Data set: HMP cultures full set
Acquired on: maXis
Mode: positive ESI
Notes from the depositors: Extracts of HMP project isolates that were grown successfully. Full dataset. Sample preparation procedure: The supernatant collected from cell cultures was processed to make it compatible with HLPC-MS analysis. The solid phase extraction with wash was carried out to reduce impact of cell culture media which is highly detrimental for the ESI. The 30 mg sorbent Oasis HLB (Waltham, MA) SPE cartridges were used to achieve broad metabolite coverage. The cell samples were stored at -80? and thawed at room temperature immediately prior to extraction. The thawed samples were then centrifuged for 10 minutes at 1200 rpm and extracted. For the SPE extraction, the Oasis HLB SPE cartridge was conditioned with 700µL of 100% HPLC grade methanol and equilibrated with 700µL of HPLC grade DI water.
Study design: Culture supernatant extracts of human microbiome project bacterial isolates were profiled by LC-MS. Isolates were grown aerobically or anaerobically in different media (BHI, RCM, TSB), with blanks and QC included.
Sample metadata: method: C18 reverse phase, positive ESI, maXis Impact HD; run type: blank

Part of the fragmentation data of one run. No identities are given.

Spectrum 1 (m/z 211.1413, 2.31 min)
Ion m/z: 211.1398, 194.1150, 193.1338, 183.1424, 161.0395, 154.0738, 152.0332, 150.9315, 143.9913, 138.1204, 137.1135, 100.0687, 87.0931, 86.0887
Relative: 999, 36, 40, 133, 33, 76, 37, 31, 41, 80, 53, 31, 30, 160

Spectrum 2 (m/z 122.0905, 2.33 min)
Ion m/z: 122.0915, 107.0090, 106.0667, 105.0638, 103.0451, 99.9426, 80.0488, 79.0457, 77.0308
Relative: 388, 36, 134, 999, 36, 36, 33, 44, 80

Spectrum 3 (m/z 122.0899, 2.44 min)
Ion m/z: 122.0900, 106.0668, 105.0619, 105.0358, 79.9763, 79.0468
Relative: 252, 104, 999, 30, 39, 101

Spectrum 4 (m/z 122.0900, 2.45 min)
Ion m/z: 122.0904, 105.0625
Relative: 194, 999

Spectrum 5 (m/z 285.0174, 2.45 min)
Ion m/z: 285.0192, 157.0059, 156.0059, 130.0106, 108.0354, 96.0343, 92.0423
Relative: 227, 68, 999, 85, 367, 40, 103

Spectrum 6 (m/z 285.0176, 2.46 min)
Ion m/z: 285.0190, 157.0108, 156.0060, 130.0111, 108.0375, 92.0414
Relative: 184, 85, 999, 43, 180, 75

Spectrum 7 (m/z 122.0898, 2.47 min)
Ion m/z: 122.0907, 117.9510, 108.9499, 106.0654, 105.0626, 103.0473, 98.0026, 95.0417, 79.0457
Relative: 206, 30, 43, 48, 999, 51, 48, 53, 142

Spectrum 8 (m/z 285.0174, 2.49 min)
Ion m/z: 285.0175, 157.0084, 156.0058, 130.0101, 108.0372, 92.0413
Relative: 228, 55, 999, 32, 211, 69

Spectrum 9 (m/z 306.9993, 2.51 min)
Ion m/z: 306.9980, 301.0539, 295.0250, 285.0574, 285.0137, 264.9896, 255.0292, 249.9989, 236.1183, 213.9429, 207.0127, 156.0052, 74.9696
Relative: 999, 88, 80, 141, 88, 80, 97, 93, 88, 88, 75, 93, 75

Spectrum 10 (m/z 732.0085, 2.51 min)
Ion m/z: 626.9845, 625.9869, 624.9880, 378.9943, 376.9966, 360.9843, 358.9862, 340.9769, 322.9629, 287.0159, 286.0206, 285.0175, 156.0065, 108.0357
Relative: 318, 102, 541, 136, 478, 174, 436, 203, 178, 289, 167, 999, 619, 191

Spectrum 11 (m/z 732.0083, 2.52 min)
Ion m/z: 628.9747, 627.9894, 626.9847, 624.9891, 378.9899, 376.9978, 360.9825, 358.9850, 340.9730, 322.9590, 287.0124, 286.0207, 285.0170, 156.0058
Relative: 102, 146, 256, 382, 131, 483, 183, 374, 181, 127, 402, 120, 999, 686

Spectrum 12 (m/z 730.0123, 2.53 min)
Ion m/z: 626.9891, 625.9874, 624.9857, 378.9865, 376.9965, 360.9843, 358.9869, 340.9789, 322.9650, 287.0138, 286.0203, 285.0185, 156.0056, 108.0352
Relative: 247, 190, 546, 257, 450, 139, 373, 219, 159, 368, 164, 999, 595, 177

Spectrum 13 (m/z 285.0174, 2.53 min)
Ion m/z: 285.0167, 157.0084, 156.0058, 130.0115, 108.0370, 92.0414
Relative: 236, 61, 999, 35, 207, 71

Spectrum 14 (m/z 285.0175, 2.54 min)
Ion m/z: 285.0167, 157.0088, 156.0056, 130.0097, 108.0373, 92.0409
Relative: 216, 80, 999, 41, 184, 71

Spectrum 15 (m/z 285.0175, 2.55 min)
Ion m/z: 285.0172, 157.0112, 156.0064, 108.0374, 96.0353, 92.0421
Relative: 157, 52, 999, 254, 36, 175

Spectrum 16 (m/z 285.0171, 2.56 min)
Ion m/z: 285.0187, 266.2597, 202.0027, 159.0351, 158.0117, 157.0118, 156.0052, 139.9990, 119.0092, 110.0512, 108.0369, 96.0400, 94.0556, 92.0409
Relative: 203, 44, 50, 42, 48, 127, 999, 61, 54, 102, 380, 77, 46, 98

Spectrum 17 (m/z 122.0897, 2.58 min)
Ion m/z: 122.0906, 106.0666, 106.0356, 105.0621, 105.0265, 103.0410, 96.0146, 79.0459
Relative: 272, 52, 37, 999, 41, 41, 30, 100

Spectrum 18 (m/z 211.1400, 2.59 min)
Ion m/z: 211.1397, 196.9289, 183.1476, 154.0645, 150.9208, 143.9987, 142.0440, 139.0286, 138.1229, 114.0865, 98.0493, 86.0898, 84.9487, 75.0009
Relative: 999, 33, 85, 31, 21, 31, 33, 28, 20, 61, 38, 126, 27, 31

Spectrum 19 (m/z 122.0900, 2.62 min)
Ion m/z: 122.0912, 119.0093, 106.0639, 105.0624, 105.0236, 98.9627, 79.0445
Relative: 265, 35, 103, 999, 34, 32, 41

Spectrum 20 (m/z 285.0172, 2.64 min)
Ion m/z: 285.0185, 270.8905, 269.0026, 200.9855, 168.1370, 157.0097, 156.0060, 130.0121, 112.9771, 109.0384, 108.0391, 96.0369, 92.0397, 78.0256
Relative: 250, 67, 103, 80, 133, 142, 999, 78, 64, 97, 333, 64, 158, 86

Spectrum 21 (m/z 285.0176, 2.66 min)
Ion m/z: 253.0139, 249.1205, 235.9649, 212.9921, 202.0140, 201.0821, 191.9602, 183.0974, 172.9862, 157.9943, 156.0066, 142.0520, 131.9912, 108.0367
Relative: 128, 142, 128, 109, 204, 106, 157, 106, 117, 106, 999, 131, 128, 543

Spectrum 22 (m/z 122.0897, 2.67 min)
Ion m/z: 122.0913, 105.0626, 103.0458, 79.0457
Relative: 238, 999, 37, 144

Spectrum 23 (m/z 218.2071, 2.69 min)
Ion m/z: 218.2088, 200.1977, 200.1259, 185.0870, 184.1616, 174.1847, 159.0204, 155.0557, 149.0095, 132.9935, 130.9982, 88.0667
Relative: 999, 71, 57, 54, 71, 61, 64, 115, 57, 37, 64, 61

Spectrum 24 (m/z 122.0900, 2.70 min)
Ion m/z: 122.0902, 106.0663, 105.0616, 103.0460, 79.0453
Relative: 294, 116, 999, 78, 189

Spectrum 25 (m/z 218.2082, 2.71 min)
Ion m/z: 218.2094, 201.0985, 196.9937, 195.0168, 191.0123, 173.0778, 172.9772, 167.0406, 129.9721, 106.0823, 88.0688
Relative: 999, 143, 114, 86, 61, 90, 135, 49, 73, 90, 130

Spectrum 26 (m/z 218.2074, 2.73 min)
Ion m/z: 218.2105, 214.9941, 212.9499, 200.1935, 200.1227, 191.0202, 158.0398, 157.0342, 141.9548, 132.0704, 123.0825, 120.0722, 106.0749, 88.0646
Relative: 999, 107, 87, 95, 169, 116, 116, 128, 70, 103, 116, 111, 91, 293

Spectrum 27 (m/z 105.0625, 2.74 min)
Ion m/z: 105.0622, 103.0467, 79.0345, 77.0293
Relative: 999, 202, 57, 126

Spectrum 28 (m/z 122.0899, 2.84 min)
Ion m/z: 122.0914, 106.0660, 105.0619, 103.0450, 79.0461
Relative: 117, 45, 999, 35, 122

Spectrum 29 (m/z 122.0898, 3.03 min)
Ion m/z: 122.0906, 106.0660, 105.0623, 105.0378, 103.0464
Relative: 162, 108, 999, 35, 79

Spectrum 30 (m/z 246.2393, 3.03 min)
Ion m/z: 246.2396, 233.0500, 224.1077, 219.0326, 191.0167, 187.0347, 185.0278, 182.9881, 158.9221, 136.9759, 125.0821, 120.0685, 113.0250, 106.0798
Relative: 999, 21, 31, 34, 15, 11, 16, 19, 11, 18, 14, 24, 16, 30

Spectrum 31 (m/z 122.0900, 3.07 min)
Ion m/z: 122.0906, 110.0063, 106.0671, 105.1455, 105.0626, 103.0227
Relative: 252, 40, 125, 30, 999, 38

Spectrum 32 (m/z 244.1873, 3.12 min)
Ion m/z: 227.1750, 226.1786, 226.1549, 208.1479, 198.2005, 198.1805, 197.0068, 181.1524, 181.0919, 180.1677, 133.0439, 129.0977, 120.0775, 81.0639
Relative: 212, 999, 157, 72, 80, 100, 87, 80, 72, 145, 72, 105, 77, 82

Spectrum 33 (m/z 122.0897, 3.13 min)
Ion m/z: 122.0885, 106.0658, 105.0624, 103.0433, 98.0153, 95.0368, 79.0476
Relative: 233, 132, 999, 45, 50, 31, 33

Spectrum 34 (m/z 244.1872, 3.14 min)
Ion m/z: 244.1904, 227.1877, 226.2114, 226.1777, 200.0134, 198.1847, 180.1724, 173.1252, 154.0523, 138.1174, 130.0600, 125.0905, 97.0927, 96.0717
Relative: 99, 175, 145, 999, 107, 195, 183, 114, 118, 130, 122, 118, 160, 137

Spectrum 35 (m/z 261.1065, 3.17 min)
Ion m/z: 261.1048, 255.0322, 240.8680, 240.0975, 239.0134, 230.9348, 221.0488, 211.9769, 199.0639, 193.0556, 162.0242, 116.0577, 113.0883, 109.0933
Relative: 999, 75, 64, 116, 64, 64, 72, 70, 61, 70, 81, 70, 61, 72

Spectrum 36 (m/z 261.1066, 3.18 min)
Ion m/z: 261.1089, 248.1080, 242.2412, 241.0253, 239.0377, 228.8890, 216.9938, 196.0081, 187.0372, 179.0699, 134.9225, 120.0735, 119.9446, 107.0338
Relative: 999, 110, 97, 76, 93, 76, 97, 110, 102, 106, 97, 72, 80, 72

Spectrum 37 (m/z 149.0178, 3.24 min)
Ion m/z: 149.0173, 137.0456, 128.0150, 121.0213, 120.0374, 103.0473
Relative: 999, 94, 84, 165, 68, 48

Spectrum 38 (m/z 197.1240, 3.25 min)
Ion m/z: 197.1232, 194.9377, 179.1422, 174.9740, 174.0767, 154.0603, 153.1324, 152.0996, 137.0694, 124.1071, 122.0548, 121.0918, 98.0526, 96.0332
Relative: 999, 66, 42, 48, 57, 66, 55, 48, 64, 210, 48, 37, 234, 46

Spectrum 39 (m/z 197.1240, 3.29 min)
Ion m/z: 197.1233, 189.9975, 175.9776, 174.9591, 172.9999, 170.1351, 169.1257, 155.0371, 124.1056, 124.0011, 118.0502, 116.0190, 100.0598, 98.0511
Relative: 999, 107, 130, 42, 100, 80, 65, 122, 168, 54, 92, 115, 84, 337

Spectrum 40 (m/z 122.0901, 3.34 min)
Ion m/z: 122.0896, 106.0662, 105.0617, 105.0206, 103.0468, 95.0396, 79.0457
Relative: 183, 127, 999, 56, 46, 31, 69

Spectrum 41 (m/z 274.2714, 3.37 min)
Ion m/z: 274.2715, 256.2580, 245.1265, 230.2359, 221.0517, 212.2357, 179.0643, 150.9979, 102.0844, 88.0671, 86.0498, 85.0558, 81.0623, 80.9393
Relative: 999, 26, 32, 34, 23, 27, 29, 30, 57, 143, 55, 24, 22, 29

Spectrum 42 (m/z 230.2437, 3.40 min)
Ion m/z: 230.2442, 212.2326, 212.1670, 192.0564, 181.0951, 181.0677, 153.1221, 130.9900
Relative: 999, 115, 83, 32, 99, 40, 50, 44

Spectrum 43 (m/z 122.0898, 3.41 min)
Ion m/z: 122.0877, 114.9624, 106.0670, 105.0630, 99.9412, 79.0453
Relative: 221, 36, 112, 999, 41, 72

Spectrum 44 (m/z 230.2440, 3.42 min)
Ion m/z: 230.2436, 219.0233, 214.1329, 212.2251, 212.1021, 182.9893, 181.0928, 153.1242, 147.0940, 142.9981, 136.9862, 96.0840, 95.0757, 85.0528
Relative: 999, 46, 71, 87, 57, 55, 93, 101, 33, 65, 49, 101, 90, 55

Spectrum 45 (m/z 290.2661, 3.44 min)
Ion m/z: 290.2668, 270.9678, 262.9706, 251.1512, 242.2482, 225.0451, 212.9136, 193.1332, 171.1152, 160.9851, 122.0779, 118.0836, 98.0497, 88.0658
Relative: 999, 61, 59, 109, 139, 123, 104, 99, 52, 64, 68, 104, 76, 347

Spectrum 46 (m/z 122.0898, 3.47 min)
Ion m/z: 122.0892, 106.0661, 105.0628, 79.0447
Relative: 253, 36, 999, 60

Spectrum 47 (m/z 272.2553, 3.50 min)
Ion m/z: 272.2589, 255.2566, 254.2451, 243.8003, 237.0985, 211.1147, 198.9987, 196.8753, 172.9507, 158.0703, 153.0309, 148.9292, 102.0813, 91.0464
Relative: 999, 73, 796, 126, 122, 84, 100, 80, 88, 142, 77, 84, 107, 88

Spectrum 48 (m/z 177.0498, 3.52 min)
Ion m/z: 170.9588, 158.0177, 150.0216, 149.0169, 121.0195
Relative: 37, 39, 107, 999, 121

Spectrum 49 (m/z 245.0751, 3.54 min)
Ion m/z: 245.0749, 243.0812, 230.1044, 228.2435, 226.2080, 222.9908, 213.0691, 203.0761, 195.0126, 182.9934, 177.0021, 156.9726, 154.0666, 129.9765
Relative: 999, 25, 27, 24, 27, 21, 30, 26, 21, 32, 23, 25, 27, 19

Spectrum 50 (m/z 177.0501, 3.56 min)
Ion m/z: 170.9907, 165.0388, 159.0815, 155.9612, 155.0301, 149.0159, 148.0327, 121.0236, 88.9440
Relative: 59, 95, 141, 95, 115, 999, 111, 102, 105

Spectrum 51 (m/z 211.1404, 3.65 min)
Ion m/z: 211.1414, 184.1489, 183.1456, 181.9823, 157.0237, 154.0685, 149.9287, 149.0538, 138.9771, 123.1063, 118.9887, 98.0507, 88.8973, 86.0881
Relative: 999, 52, 50, 40, 46, 66, 31, 35, 48, 38, 36, 56, 30, 120

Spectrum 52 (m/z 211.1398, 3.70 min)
Ion m/z: 211.1423, 209.0327, 195.0929, 183.9959, 183.1474, 170.9872, 154.0692, 149.9291, 138.1173, 136.9259, 127.0810, 111.0688, 86.0860, 84.9479
Relative: 999, 47, 66, 32, 137, 60, 36, 86, 47, 43, 88, 49, 218, 92

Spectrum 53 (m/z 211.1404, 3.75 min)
Ion m/z: 211.1381, 209.0289, 185.0207, 159.0322, 154.0650, 150.0638, 149.9315, 139.9837, 138.1219, 138.0991, 125.0885, 114.0814, 87.0929, 86.0879
Relative: 999, 40, 36, 53, 55, 45, 49, 57, 108, 57, 55, 57, 60, 210

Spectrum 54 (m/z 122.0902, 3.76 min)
Ion m/z: 122.0902, 117.9586, 108.0171, 105.0637, 79.0411
Relative: 152, 30, 46, 999, 137

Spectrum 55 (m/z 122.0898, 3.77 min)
Ion m/z: 122.0897, 106.0652, 105.0634, 90.9373, 79.0454
Relative: 312, 167, 999, 31, 39

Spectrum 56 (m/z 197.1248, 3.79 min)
Ion m/z: 197.1231, 195.1156, 170.1301, 169.1261, 165.0740, 159.9779, 159.0055, 154.0670, 134.9714, 127.0108, 124.1081, 123.0675, 122.0930, 98.0596
Relative: 999, 74, 64, 56, 49, 61, 46, 120, 51, 66, 64, 54, 82, 59

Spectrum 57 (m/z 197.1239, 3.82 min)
Ion m/z: 197.1249, 180.0978, 169.1355, 155.0726, 154.0671, 141.1315, 135.9510, 128.9381, 124.1049, 117.0111, 100.0680, 99.0488, 98.0496, 74.9248
Relative: 999, 27, 70, 42, 79, 33, 60, 46, 58, 37, 33, 27, 106, 40

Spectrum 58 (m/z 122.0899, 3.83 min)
Ion m/z: 122.0886, 106.0654, 105.0633, 105.0372, 79.0444, 77.0277
Relative: 314, 158, 999, 39, 38, 44

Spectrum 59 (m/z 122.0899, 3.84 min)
Ion m/z: 122.0911, 119.0234, 106.0642, 105.0624, 79.0464
Relative: 389, 38, 154, 999, 119

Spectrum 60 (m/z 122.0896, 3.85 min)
Ion m/z: 122.0890, 106.0647, 105.0620, 79.0443
Relative: 164, 105, 999, 70
